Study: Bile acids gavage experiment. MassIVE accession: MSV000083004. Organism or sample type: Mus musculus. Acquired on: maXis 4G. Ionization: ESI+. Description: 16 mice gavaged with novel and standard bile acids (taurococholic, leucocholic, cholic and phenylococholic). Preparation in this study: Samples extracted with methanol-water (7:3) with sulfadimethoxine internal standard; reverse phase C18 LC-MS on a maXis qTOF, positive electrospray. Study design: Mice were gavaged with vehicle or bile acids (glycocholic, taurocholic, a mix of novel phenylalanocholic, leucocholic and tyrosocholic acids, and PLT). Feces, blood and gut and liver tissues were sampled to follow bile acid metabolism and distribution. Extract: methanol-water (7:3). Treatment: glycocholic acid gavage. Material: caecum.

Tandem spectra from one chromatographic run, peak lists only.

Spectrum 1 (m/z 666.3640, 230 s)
666.355 (257)
585.341 (145)
584.341 (237)
493.241 (171)
472.255 (269)
471.254 (855)
443.247 (261)
385.244 (149)
344.181 (330)
326.172 (370)
325.186 (190)
322.176 (202)
314.205 (237)
297.194 (144)
296.196 (275)
260.158 (441)
229.156 (164)
212.103 (302)
201.122 (167)
173.131 (189)
147.079 (999)
86.101 (196)

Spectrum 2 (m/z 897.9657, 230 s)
897.959 (135)
896.462 (245)
896.408 (372)
895.434 (226)
894.480 (220)
894.421 (152)
732.336 (102)
584.245 (130)
566.237 (106)
548.259 (114)
521.242 (119)
509.238 (119)
472.245 (90)
397.250 (128)
328.231 (90)
318.165 (129)
303.174 (107)
287.134 (214)
263.137 (182)
230.165 (94)
229.155 (999)
187.110 (109)

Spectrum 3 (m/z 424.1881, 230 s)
183.151 (42)
181.109 (163)
180.103 (999)
177.103 (41)
175.120 (57)
170.061 (46)
159.093 (48)
136.080 (78)
130.091 (51)
130.068 (77)
124.079 (139)
120.087 (91)
115.045 (47)
91.063 (45)

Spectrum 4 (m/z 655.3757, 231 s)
585.339 (105)
584.341 (299)
513.300 (171)
472.256 (224)
471.252 (999)
454.227 (119)
385.240 (113)
325.184 (234)
314.205 (116)
296.196 (165)
280.164 (100)
279.136 (97)
261.162 (113)
260.159 (473)
240.098 (87)
228.135 (88)
215.140 (112)
212.103 (435)
201.122 (117)
147.078 (736)
130.053 (172)
86.101 (113)

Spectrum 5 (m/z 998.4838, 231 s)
998.485 (999)
996.469 (25)
995.512 (21)
722.343 (27)
721.349 (40)
608.262 (29)
573.215 (21)
554.281 (21)
515.242 (20)
488.195 (21)
477.271 (77)
449.232 (21)
445.192 (23)
391.246 (22)
387.139 (26)
362.208 (43)
303.170 (20)
278.152 (24)
263.141 (42)
229.153 (31)
201.127 (34)
180.102 (20)

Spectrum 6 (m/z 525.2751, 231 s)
425.216 (312)
332.187 (150)
331.184 (999)
313.175 (128)
289.209 (127)
288.202 (522)
245.126 (442)
229.153 (316)
219.107 (353)
218.102 (901)
217.134 (515)
215.139 (250)
201.123 (305)
199.179 (169)
187.112 (210)
183.149 (176)
173.129 (190)
136.077 (176)
130.070 (141)
120.084 (470)
120.068 (132)
86.102 (332)

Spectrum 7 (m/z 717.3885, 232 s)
472.268 (239)
419.227 (330)
300.174 (190)
299.171 (797)
298.176 (320)
280.165 (266)
272.159 (999)
229.154 (221)
229.120 (243)
228.132 (175)
215.140 (368)
201.128 (359)
197.128 (314)
187.109 (183)
171.114 (300)
169.134 (198)
167.086 (182)
136.076 (223)
130.054 (170)
120.085 (283)
101.076 (265)
86.100 (197)

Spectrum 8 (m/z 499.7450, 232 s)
493.229 (48)
391.234 (44)
380.142 (167)
279.096 (51)
278.152 (154)
270.182 (43)
229.154 (42)
229.118 (105)
217.083 (82)
202.128 (98)
201.124 (999)
183.114 (57)
156.103 (53)
147.115 (100)
136.078 (179)
129.105 (56)
86.102 (50)

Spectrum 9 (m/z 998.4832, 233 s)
998.482 (999)
996.459 (48)
770.391 (45)
609.249 (47)
588.306 (42)
562.328 (42)
486.239 (50)
477.272 (81)
456.213 (41)
445.191 (54)
415.242 (45)
403.174 (44)
392.218 (41)
387.157 (46)
375.185 (42)
341.212 (55)
263.138 (142)
254.109 (41)
229.156 (103)
229.119 (82)
201.122 (62)
136.076 (61)

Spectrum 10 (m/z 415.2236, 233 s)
267.171 (188)
250.143 (492)
237.159 (102)
221.140 (73)
220.133 (510)
188.073 (305)
179.073 (90)
171.113 (65)
170.064 (80)
163.040 (76)
159.095 (72)
149.060 (113)
146.064 (104)
143.120 (84)
138.066 (120)
137.063 (999)
120.084 (210)
110.075 (151)
108.055 (68)
107.054 (483)
86.102 (79)
84.087 (69)

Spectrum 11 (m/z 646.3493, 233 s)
646.354 (228)
644.347 (233)
644.298 (211)
505.260 (202)
413.189 (265)
392.180 (210)
332.124 (212)
326.242 (283)
263.143 (281)
249.162 (577)
245.190 (209)
229.156 (416)
229.135 (231)
227.176 (341)
215.140 (360)
213.159 (969)
201.128 (270)
185.166 (999)
143.122 (218)
120.084 (239)
104.056 (222)
86.101 (490)

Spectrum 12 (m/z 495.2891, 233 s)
316.176 (165)
279.171 (273)
244.094 (186)
243.129 (280)
235.124 (163)
233.164 (232)
219.148 (421)
215.136 (490)
215.104 (311)
205.134 (291)
201.121 (168)
187.146 (198)
187.109 (324)
175.125 (162)
157.135 (261)
147.114 (215)
143.118 (259)
136.079 (365)
129.105 (284)
120.085 (999)
120.048 (235)
86.100 (178)

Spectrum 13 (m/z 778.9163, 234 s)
778.920 (739)
604.300 (267)
603.295 (743)
585.288 (384)
567.275 (152)
516.264 (395)
499.256 (264)
498.254 (999)
487.293 (243)
480.242 (256)
470.261 (151)
416.260 (297)
404.190 (145)
403.180 (706)
386.175 (172)
385.169 (801)
316.149 (407)
298.139 (518)
288.199 (155)
288.155 (153)
203.066 (148)
175.119 (253)

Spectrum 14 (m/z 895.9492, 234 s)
895.947 (999)
893.453 (419)
893.384 (173)
892.467 (332)
802.418 (172)
788.428 (116)
689.364 (408)
632.309 (140)
588.296 (146)
494.227 (261)
493.227 (965)
477.273 (164)
476.214 (190)
475.225 (565)
472.314 (129)
381.143 (194)
380.145 (758)
263.134 (127)
251.106 (312)
244.133 (206)
229.153 (165)
215.137 (377)

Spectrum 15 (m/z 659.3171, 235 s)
656.385 (44)
314.206 (46)
276.153 (52)
261.126 (50)
258.143 (51)
229.153 (108)
229.119 (64)
215.140 (999)
213.160 (45)
201.126 (46)
185.166 (57)
159.094 (58)
147.046 (50)
136.079 (278)
104.057 (44)

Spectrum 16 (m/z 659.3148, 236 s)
659.318 (50)
637.245 (70)
398.730 (44)
356.183 (53)
268.170 (50)
258.145 (47)
229.156 (186)
228.134 (50)
216.142 (43)
215.140 (999)
213.157 (66)
211.142 (48)
201.123 (65)
185.166 (117)
159.093 (114)
157.135 (45)
136.078 (342)
129.104 (44)
120.085 (93)
86.100 (52)

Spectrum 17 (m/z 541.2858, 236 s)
539.281 (268)
328.187 (520)
300.154 (522)
277.121 (295)
263.140 (370)
251.139 (475)
249.123 (474)
242.146 (264)
229.155 (999)
229.120 (415)
228.136 (269)
227.177 (276)
215.137 (766)
201.125 (258)
199.182 (676)
187.146 (305)
185.167 (466)
143.122 (270)
136.079 (499)
120.085 (445)
110.074 (254)
86.102 (419)

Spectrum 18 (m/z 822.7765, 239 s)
822.787 (326)
820.426 (490)
819.418 (271)
658.337 (696)
640.325 (215)
545.277 (192)
544.281 (207)
530.303 (245)
529.289 (571)
511.280 (282)
493.277 (222)
458.255 (318)
440.251 (300)
371.229 (640)
334.155 (241)
327.164 (205)
284.198 (999)
263.140 (255)
217.118 (401)
201.121 (302)
171.114 (496)
143.121 (446)

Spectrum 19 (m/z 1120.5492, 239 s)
1120.554 (999)
1118.539 (72)
1117.558 (64)
1103.526 (59)
990.461 (95)
989.457 (105)
891.383 (58)
890.374 (77)
741.390 (82)
652.358 (58)
651.363 (115)
630.315 (66)
629.328 (189)
628.328 (500)
497.226 (139)
493.231 (70)
381.148 (78)
380.148 (84)
244.132 (71)
229.154 (108)
217.117 (62)
186.079 (76)

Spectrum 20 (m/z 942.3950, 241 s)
942.404 (999)
940.559 (94)
940.476 (81)
940.429 (80)
939.446 (110)
931.316 (98)
930.320 (165)
856.411 (118)
855.405 (243)
757.345 (145)
756.340 (296)
644.258 (217)
643.263 (489)
572.222 (408)
502.200 (88)
501.185 (340)
473.188 (149)
388.103 (150)
369.117 (126)
229.152 (101)
215.142 (170)
147.115 (87)

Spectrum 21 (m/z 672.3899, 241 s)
541.298 (401)
513.299 (258)
496.272 (140)
429.218 (189)
428.212 (856)
410.202 (179)
400.220 (558)
383.191 (136)
382.206 (143)
358.178 (186)
357.176 (999)
339.163 (145)
329.180 (624)
315.127 (240)
312.153 (163)
311.173 (229)
286.138 (254)
245.184 (139)
244.093 (750)
242.152 (305)
185.130 (278)
157.136 (292)

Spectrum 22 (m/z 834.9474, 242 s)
833.416 (679)
832.455 (282)
742.375 (258)
741.390 (514)
671.338 (414)
670.326 (276)
542.280 (616)
530.352 (355)
529.343 (651)
490.319 (311)
489.307 (999)
471.237 (342)
429.191 (246)
401.285 (384)
374.242 (261)
342.197 (425)
316.116 (320)
288.202 (368)
263.139 (284)
227.175 (312)
199.181 (378)
175.120 (682)

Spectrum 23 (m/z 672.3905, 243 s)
541.312 (288)
513.296 (226)
470.264 (253)
429.205 (306)
428.218 (999)
400.215 (496)
357.179 (776)
329.181 (584)
315.136 (262)
312.155 (243)
311.173 (284)
286.141 (299)
258.109 (350)
244.095 (971)
242.146 (342)
228.132 (307)
215.141 (388)
185.126 (327)
173.128 (248)
136.078 (377)
120.085 (317)
86.102 (334)

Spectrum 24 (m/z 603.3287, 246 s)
520.308 (128)
442.165 (136)
369.207 (144)
357.251 (187)
342.199 (233)
323.160 (206)
295.165 (159)
277.153 (223)
263.136 (329)
244.167 (508)
244.132 (126)
230.157 (144)
229.156 (770)
227.175 (350)
215.140 (334)
200.187 (226)
199.182 (999)
159.094 (198)
136.077 (158)
129.107 (206)
120.085 (211)
86.103 (152)

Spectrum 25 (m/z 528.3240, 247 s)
357.182 (139)
327.203 (323)
312.153 (136)
284.198 (162)
284.089 (144)
269.146 (133)
263.142 (120)
260.198 (150)
244.092 (999)
229.157 (192)
229.123 (130)
227.175 (162)
227.063 (165)
226.084 (148)
216.098 (177)
214.118 (124)
213.127 (119)
185.132 (268)
147.115 (130)
136.079 (129)
133.066 (445)
120.085 (167)

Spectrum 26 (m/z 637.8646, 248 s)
637.866 (59)
588.376 (67)
489.305 (64)
475.287 (48)
425.710 (68)
425.309 (247)
397.318 (87)
376.219 (52)
362.207 (54)
344.183 (72)
327.247 (137)
326.243 (627)
312.228 (56)
263.137 (65)
228.178 (155)
227.175 (999)
200.185 (73)
199.181 (520)
199.145 (143)
171.151 (88)
136.079 (66)
86.102 (67)

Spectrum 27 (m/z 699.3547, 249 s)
667.360 (320)
666.356 (949)
619.276 (233)
601.259 (184)
579.323 (339)
472.204 (239)
455.206 (187)
454.190 (221)
416.254 (291)
357.183 (186)
339.169 (197)
303.177 (283)
263.138 (203)
243.133 (535)
230.078 (259)
229.155 (315)
228.137 (238)
215.140 (999)
200.140 (187)
187.109 (339)
175.120 (217)
159.094 (234)

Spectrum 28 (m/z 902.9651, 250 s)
902.969 (73)
901.454 (48)
470.294 (64)
358.218 (194)
357.211 (999)
226.121 (50)

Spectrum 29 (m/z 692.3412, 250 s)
626.265 (132)
504.320 (232)
503.291 (125)
458.192 (120)
450.195 (116)
373.280 (194)
345.098 (114)
260.196 (230)
247.111 (218)
235.119 (188)
229.156 (317)
229.121 (124)
228.137 (120)
215.138 (308)
201.126 (115)
187.145 (114)
187.109 (117)
160.096 (207)
159.094 (999)
147.115 (363)
130.069 (794)
86.103 (204)

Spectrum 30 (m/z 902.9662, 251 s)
902.962 (68)
358.211 (135)
357.212 (999)
226.117 (77)

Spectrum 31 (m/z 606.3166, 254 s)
459.274 (149)
458.261 (561)
441.252 (413)
440.251 (502)
279.170 (203)
278.197 (179)
277.191 (813)
245.135 (155)
235.114 (200)
229.154 (281)
229.118 (179)
214.116 (171)
213.161 (193)
206.117 (999)
187.145 (182)
186.124 (193)
185.165 (300)
171.117 (173)
136.079 (194)
120.083 (205)
110.077 (135)
86.102 (378)

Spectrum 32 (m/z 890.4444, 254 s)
757.342 (154)
756.342 (325)
712.413 (104)
644.258 (296)
643.253 (922)
573.220 (313)
572.219 (999)
501.174 (636)
474.192 (99)
473.190 (140)
472.247 (94)
388.093 (272)
373.243 (124)
360.167 (94)
330.164 (133)
227.103 (148)
207.060 (102)
197.129 (96)
191.106 (113)
187.106 (108)
177.056 (94)
159.097 (179)

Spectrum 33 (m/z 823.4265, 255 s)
823.436 (270)
611.330 (162)
610.324 (316)
511.297 (240)
494.271 (210)
493.271 (402)
394.212 (375)
352.149 (158)
316.184 (150)
298.181 (285)
280.166 (236)
229.119 (157)
227.103 (266)
221.113 (512)
215.140 (203)
215.111 (168)
214.123 (353)
211.145 (184)
203.101 (999)
199.108 (344)
187.108 (169)
173.133 (157)

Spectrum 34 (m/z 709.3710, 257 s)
706.327 (63)
547.343 (75)
546.823 (58)
424.254 (67)
327.201 (513)
325.181 (60)
311.076 (73)
299.207 (172)
287.138 (72)
265.152 (133)
263.138 (71)
244.163 (202)
229.120 (103)
215.122 (198)
214.119 (999)
213.158 (69)
212.107 (78)
185.164 (64)
171.115 (60)
136.075 (97)
120.083 (79)
86.101 (92)

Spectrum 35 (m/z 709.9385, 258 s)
709.941 (92)
651.378 (60)
603.421 (46)
603.388 (65)
547.333 (57)
546.843 (195)
357.251 (63)
328.203 (83)
327.200 (605)
300.211 (54)
300.151 (49)
299.206 (204)
244.165 (309)
229.153 (44)
226.153 (51)
215.119 (138)
214.119 (999)
212.105 (52)
201.125 (50)
186.125 (76)
129.105 (60)
120.086 (65)

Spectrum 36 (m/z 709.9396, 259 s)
709.937 (82)
640.430 (42)
603.882 (43)
603.378 (40)
547.344 (142)
546.843 (133)
470.330 (64)
357.242 (133)
328.204 (91)
327.201 (585)
325.185 (45)
300.207 (55)
299.206 (375)
245.164 (41)
244.166 (320)
215.121 (110)
214.119 (999)
212.099 (67)
186.123 (96)
86.105 (49)

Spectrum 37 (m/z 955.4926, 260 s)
955.500 (122)
953.692 (64)
953.518 (70)
953.448 (94)
952.481 (100)
483.219 (69)
480.269 (169)
464.179 (98)
463.172 (70)
443.226 (121)
442.201 (434)
441.202 (999)
265.157 (61)
244.132 (93)
229.155 (94)
215.138 (231)
201.124 (546)
201.068 (66)
187.106 (70)
174.133 (81)
173.130 (441)
101.075 (61)

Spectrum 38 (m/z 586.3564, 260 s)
586.365 (55)
473.278 (68)
376.222 (98)
358.209 (84)
340.199 (50)
263.137 (101)
245.130 (118)
230.161 (131)
229.154 (999)
229.116 (58)
219.113 (47)
217.132 (208)
215.133 (65)
212.149 (77)
211.146 (422)
201.122 (70)
199.179 (51)
183.151 (278)
159.096 (49)
121.088 (48)
120.083 (109)
86.102 (101)

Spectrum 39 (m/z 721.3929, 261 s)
459.263 (379)
441.251 (320)
362.104 (162)
358.214 (368)
313.193 (200)
310.210 (316)
276.163 (247)
261.160 (188)
245.132 (838)
229.152 (275)
229.119 (195)
221.128 (169)
217.138 (526)
215.141 (999)
203.117 (153)
201.125 (320)
187.144 (421)
175.120 (181)
173.131 (173)
173.093 (144)
120.083 (393)
86.102 (191)

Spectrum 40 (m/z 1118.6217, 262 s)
1118.624 (701)
973.556 (51)
972.547 (53)
794.391 (51)
793.387 (50)
773.354 (50)
695.321 (89)
694.318 (166)
589.378 (86)
588.376 (154)
538.275 (57)
533.253 (64)
532.256 (410)
531.256 (999)
513.243 (43)
498.289 (52)
480.275 (46)
478.276 (43)
476.290 (47)
462.263 (100)
425.309 (52)
256.150 (48)

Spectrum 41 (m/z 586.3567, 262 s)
586.361 (105)
358.216 (114)
312.194 (86)
263.140 (79)
246.129 (95)
245.134 (114)
230.158 (118)
229.156 (999)
229.120 (89)
217.135 (163)
215.140 (67)
211.144 (470)
201.125 (115)
199.183 (77)
184.157 (82)
183.147 (202)
177.053 (97)
175.122 (82)
157.111 (97)
120.086 (208)
99.056 (68)
86.103 (90)

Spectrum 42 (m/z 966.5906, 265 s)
966.592 (999)
964.547 (126)
964.491 (127)
840.512 (231)
839.499 (369)
756.334 (118)
727.416 (138)
726.411 (372)
570.323 (163)
514.271 (137)
513.301 (450)
495.298 (133)
480.269 (144)
470.334 (160)
385.243 (137)
372.170 (127)
359.258 (112)
357.249 (391)
353.230 (171)
245.164 (159)
244.165 (818)
173.122 (122)

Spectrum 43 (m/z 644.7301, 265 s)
641.431 (145)
640.428 (235)
627.342 (252)
615.390 (132)
546.834 (131)
385.238 (124)
357.250 (186)
325.192 (156)
314.207 (166)
296.197 (328)
245.166 (215)
244.166 (999)
229.154 (236)
215.139 (189)
212.102 (514)
201.121 (289)
185.164 (131)
173.129 (143)
159.091 (124)
157.137 (153)
129.105 (186)
86.101 (241)

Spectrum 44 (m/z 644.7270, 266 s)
641.445 (196)
640.433 (442)
627.338 (261)
547.344 (231)
546.840 (340)
526.300 (193)
513.295 (171)
453.244 (183)
385.242 (295)
357.249 (336)
325.186 (306)
314.203 (240)
297.193 (193)
296.197 (352)
245.169 (304)
244.165 (999)
226.156 (155)
214.117 (178)
212.103 (709)
201.124 (311)
173.129 (202)
86.101 (163)

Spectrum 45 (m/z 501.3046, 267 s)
273.160 (404)
263.136 (56)
246.171 (152)
245.164 (999)
229.155 (103)
228.045 (70)
218.166 (92)
217.171 (656)
208.059 (55)
200.121 (62)
183.149 (87)
161.131 (63)
155.073 (60)
134.100 (152)
132.083 (136)
130.068 (54)
126.028 (59)
120.079 (119)
116.079 (184)
110.075 (89)
98.103 (343)
84.087 (70)

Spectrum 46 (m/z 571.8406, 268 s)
569.262 (109)
453.202 (93)
425.235 (96)
403.223 (170)
343.202 (136)
342.199 (337)
311.163 (529)
293.146 (326)
283.158 (162)
281.156 (87)
263.139 (300)
246.147 (111)
229.152 (194)
227.176 (683)
201.122 (103)
200.184 (233)
199.181 (999)
175.118 (102)
171.192 (100)
157.133 (200)
120.086 (90)
86.102 (211)

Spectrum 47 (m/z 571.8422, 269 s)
458.219 (95)
425.232 (95)
403.240 (117)
343.202 (113)
342.203 (510)
311.160 (162)
293.157 (106)
283.163 (142)
265.153 (109)
263.135 (184)
229.152 (282)
229.114 (114)
228.181 (194)
227.177 (634)
217.078 (97)
199.181 (999)
198.084 (123)
175.113 (129)
173.128 (84)
157.129 (107)
116.073 (93)
86.101 (205)

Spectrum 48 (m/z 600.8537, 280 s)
548.333 (147)
547.324 (462)
541.301 (148)
514.302 (121)
428.214 (205)
410.207 (116)
400.215 (141)
391.234 (267)
357.176 (474)
355.230 (202)
339.166 (156)
329.182 (374)
311.174 (372)
278.151 (239)
270.182 (187)
245.096 (122)
244.091 (999)
227.176 (115)
187.071 (428)
147.114 (156)
143.122 (165)
86.100 (123)

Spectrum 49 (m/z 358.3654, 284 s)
358.366 (999)
356.217 (57)
228.051 (51)
215.151 (54)
202.216 (405)
200.199 (102)
190.025 (49)
187.109 (56)
185.129 (61)
184.211 (134)
177.138 (51)
175.156 (74)
174.139 (72)
159.120 (87)
147.080 (50)
143.088 (50)
130.076 (63)
123.111 (66)
109.103 (67)
97.064 (52)
92.061 (54)
91.060 (49)

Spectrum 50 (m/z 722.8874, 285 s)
722.890 (112)
582.339 (91)
574.321 (125)
573.814 (264)
573.318 (242)
397.207 (157)
379.196 (173)
375.229 (90)
301.157 (116)
300.155 (999)
283.146 (95)
282.144 (126)
273.173 (101)
272.160 (399)
254.154 (167)
215.134 (88)
188.072 (153)
187.073 (902)
169.100 (200)
136.076 (98)
129.106 (183)
86.102 (388)

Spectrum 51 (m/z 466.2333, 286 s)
279.172 (127)
273.157 (115)
259.138 (44)
253.152 (50)
226.163 (101)
225.159 (999)
209.126 (58)
201.142 (45)
181.135 (559)
175.124 (51)
172.114 (68)
172.101 (56)
170.136 (61)
169.135 (142)
166.088 (83)
160.080 (185)
133.107 (71)
124.116 (169)
120.083 (91)
113.074 (116)
112.078 (199)
86.101 (143)

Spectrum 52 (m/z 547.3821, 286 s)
547.382 (999)
545.346 (93)
413.293 (48)
339.180 (47)
337.256 (77)
310.262 (72)
309.255 (65)
285.177 (55)
263.138 (50)
241.193 (50)
227.142 (93)
180.100 (52)
175.118 (183)
159.099 (54)
158.093 (86)
149.100 (45)
144.069 (55)
143.087 (51)
121.106 (68)
120.084 (111)
112.083 (61)
109.071 (46)

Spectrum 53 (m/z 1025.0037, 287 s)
1025.000 (97)
974.456 (112)
973.471 (139)
873.413 (103)
872.409 (124)
847.427 (138)
802.371 (104)
801.370 (257)
700.364 (298)
571.318 (135)
554.303 (218)
553.297 (999)
538.292 (116)
536.288 (373)
535.279 (749)
454.230 (165)
443.274 (257)
442.273 (869)
436.220 (107)
256.127 (272)
232.142 (399)
175.116 (127)

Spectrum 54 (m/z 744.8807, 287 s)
744.879 (71)
741.369 (55)
549.780 (63)
490.256 (85)
489.252 (206)
488.253 (999)
395.235 (57)
391.198 (88)
342.181 (109)
277.157 (56)
261.163 (136)
260.160 (774)
229.150 (69)
229.102 (90)
215.135 (63)
213.155 (130)
186.172 (54)
185.165 (118)
147.078 (763)
130.051 (300)
102.061 (53)
86.101 (69)

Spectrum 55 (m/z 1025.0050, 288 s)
1025.015 (84)
1022.516 (78)
973.470 (116)
872.414 (137)
847.440 (72)
801.370 (111)
701.359 (99)
700.377 (193)
677.261 (71)
571.320 (76)
554.308 (92)
553.295 (536)
536.283 (271)
535.286 (516)
525.305 (72)
505.270 (68)
454.230 (125)
443.275 (148)
442.276 (999)
436.220 (77)
232.138 (287)
187.106 (82)

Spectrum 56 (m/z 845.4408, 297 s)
845.435 (158)
690.366 (141)
689.367 (177)
688.367 (602)
615.228 (110)
470.240 (210)
460.274 (270)
442.265 (100)
347.192 (820)
343.196 (118)
342.183 (91)
330.158 (91)
329.179 (181)
242.152 (271)
230.111 (120)
220.132 (91)
219.134 (999)
213.161 (184)
212.108 (119)
209.064 (88)
136.077 (96)
101.076 (180)

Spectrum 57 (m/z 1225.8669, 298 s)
818.584 (171)
817.582 (325)
410.295 (43)
409.292 (160)
392.286 (135)
391.283 (540)
374.275 (259)
373.272 (999)
356.264 (97)
355.261 (345)

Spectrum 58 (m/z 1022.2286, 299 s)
819.588 (95)
818.590 (235)
817.581 (563)
410.299 (78)
409.293 (186)
392.286 (149)
391.283 (637)
375.282 (73)
374.275 (310)
373.272 (999)
356.269 (112)
355.262 (408)

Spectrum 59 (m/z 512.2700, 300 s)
512.270 (999)
493.335 (98)
484.290 (103)
457.298 (140)
439.303 (139)
416.225 (107)
415.220 (580)
370.222 (113)
369.217 (242)
364.214 (107)
303.145 (127)
302.139 (306)
283.143 (93)
267.170 (103)
229.117 (117)
168.108 (95)
159.117 (127)
150.097 (134)
143.087 (93)
136.081 (101)
120.083 (144)
91.059 (103)

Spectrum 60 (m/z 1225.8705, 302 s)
1222.000 (56)
1137.183 (51)
1122.854 (54)
982.189 (54)
818.588 (120)
817.585 (255)
630.149 (48)
432.280 (78)
410.293 (50)
409.295 (127)
407.280 (69)
392.298 (53)
391.280 (547)
374.275 (257)
373.273 (999)
359.262 (49)
356.265 (67)
355.261 (235)
317.205 (51)
229.131 (50)
191.100 (53)
167.076 (48)

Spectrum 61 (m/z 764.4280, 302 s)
764.434 (57)
700.392 (107)
641.410 (63)
640.419 (71)
639.421 (134)
587.315 (135)
527.319 (69)
526.333 (169)
473.279 (81)
472.283 (100)
431.275 (63)
413.234 (352)
373.270 (102)
359.137 (69)
357.246 (82)
357.123 (76)
356.252 (126)
355.246 (999)
300.157 (452)
229.118 (95)
201.125 (64)
147.114 (59)

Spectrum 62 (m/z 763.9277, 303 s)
697.431 (92)
640.408 (99)
639.407 (260)
587.302 (217)
527.331 (140)
526.316 (402)
498.321 (81)
474.281 (83)
472.274 (186)
414.244 (120)
413.236 (459)
373.265 (138)
356.250 (285)
355.246 (999)
354.233 (78)
319.225 (86)
301.156 (117)
300.154 (802)
276.154 (91)
230.118 (78)
229.119 (341)
201.126 (166)

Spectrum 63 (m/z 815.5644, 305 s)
409.285 (44)
408.279 (186)
407.277 (536)
391.273 (127)
390.270 (209)
389.268 (795)
379.296 (49)
374.275 (128)
373.273 (547)
372.256 (119)
371.260 (622)
356.264 (118)
355.260 (773)
354.248 (230)
353.246 (999)
337.255 (77)
335.238 (152)
317.228 (42)
271.169 (103)
245.158 (49)
